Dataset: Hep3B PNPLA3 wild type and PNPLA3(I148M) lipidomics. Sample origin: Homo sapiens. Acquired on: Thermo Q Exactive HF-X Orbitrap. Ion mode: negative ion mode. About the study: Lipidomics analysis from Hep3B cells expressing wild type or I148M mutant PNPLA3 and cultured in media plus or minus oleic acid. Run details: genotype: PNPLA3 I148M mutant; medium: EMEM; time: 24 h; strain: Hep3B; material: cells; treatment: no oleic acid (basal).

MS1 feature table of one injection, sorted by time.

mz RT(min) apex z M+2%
1246.7654 14.95 3.5e5 1 38
744.5834 14.95 1.2e5 - -
1168.7524 14.95 1.1e5 1 44
1314.7528 14.95 1.0e5 1 36
224.8800 14.95 5.6e4 - -
214.3573 14.95 5.1e4 - -
839.6172 14.95 4.9e4 - -
658.4780 14.95 4.6e4 - -
1132.7710 14.97 1.5e5 1 32
221.8786 14.97 5.3e4 - -
805.6443 14.98 2.6e5 1 -
820.6098 14.98 1.9e5 1 -
866.5901 14.98 1.8e5 1 -
875.6864 14.98 1.2e5 1 -
812.5855 14.98 4.8e4 - -
1038.6782 14.98 4.3e4 1 -
657.4754 14.99 8.0e4 - -
216.8793 14.99 7.4e4 - -
783.5760 14.99 4.8e4 - -
706.5999 15.01 5.8e4 1 -
774.5870 15.02 1.2e5 1 -
900.5321 15.02 7.2e4 1 -
974.5329 15.02 5.8e4 - -
872.6838 15.04 2.7e5 1 19
911.6494 15.04 2.0e5 1 -
906.5463 15.04 1.8e5 1 -
783.6375 15.04 1.1e5 1 -
866.6320 15.04 9.9e4 1 -
1161.7348 15.04 9.5e4 1 33
860.5898 15.04 8.1e4 - -
782.5711 15.04 8.0e4 - -
884.5606 15.04 5.7e4 1 -
940.6717 15.04 4.6e4 1 -
1006.7056 15.06 4.7e4 - -
968.5189 15.06 4.0e4 - -
975.5372 15.07 3.9e4 - -
1381.8573 15.09 3.6e5 1 40
1449.8469 15.09 7.4e4 1 43
1492.9258 15.09 5.4e4 1 37
751.5165 15.09 4.1e4 - -
979.6355 15.12 7.6e4 1 -
870.5652 15.12 6.7e4 1 -
214.3535 15.12 5.5e4 - -
556.5014 15.12 4.7e4 - -
1194.7742 15.13 2.0e5 1 41
650.5734 15.13 1.4e5 1 -
1347.8137 15.13 9.8e4 1 -
496.4822 15.13 9.0e4 - -
239.0923 15.13 5.9e4 - -
500.4387 15.13 5.7e4 - -
299.2593 15.13 5.6e4 - -
680.6199 15.13 5.1e4 - -
588.8980 15.13 4.8e4 - -
267.0099 15.13 4.6e4 - -
630.4957 15.13 4.6e4 - -
1271.7673 15.13 4.4e4 1 -
579.5724 15.13 4.3e4 - -
453.4316 15.15 2.9e5 1 -
425.4003 15.15 1.6e5 - -
657.5127 15.15 1.5e5 1 -
236.1054 15.15 1.2e5 - -
727.6307 15.15 7.5e4 - -
271.2281 15.15 7.2e4 - -
852.5751 15.15 5.1e4 1 -
315.2541 15.15 5.1e4 - -
582.8808 15.15 5.0e4 - -
248.9482 15.15 4.9e4 - -
409.3114 15.15 4.6e4 - -
471.4041 15.15 4.2e4 - -
527.3379 15.15 4.2e4 - -
383.3533 15.15 4.1e4 - -
584.5329 15.15 4.0e4 - -
784.5870 15.16 3.5e5 1 17
747.6167 15.16 2.4e5 1 -
316.9479 15.16 2.4e5 - -
481.3326 15.16 2.0e5 - -
304.9141 15.16 1.1e5 - -
514.8932 15.16 9.3e4 - -
294.9511 15.16 9.1e4 - -
1288.7373 15.16 7.4e4 1 -
300.9748 15.16 6.2e4 - -
656.5141 15.16 5.9e4 - -
404.9295 15.16 5.3e4 - -
1234.0433 15.16 4.8e4 - -
913.6554 15.16 4.6e4 - -
255.2329 15.16 4.2e4 - -
692.5839 15.16 4.0e4 - -
332.9222 15.16 3.9e4 - -
479.4471 15.16 3.9e4 - -
482.8771 15.16 3.9e4 - -
1220.7503 15.18 2.9e5 1 27
495.4786 15.18 2.5e5 - -
378.9185 15.18 2.2e5 - -
232.9864 15.18 2.0e5 - -
523.5097 15.18 1.8e5 1 -
683.5284 15.18 1.7e5 1 -
555.4986 15.18 1.3e5 - -
520.9103 15.18 1.3e5 - -
446.9060 15.18 1.2e5 - -
1106.7566 15.18 1.1e5 1 -
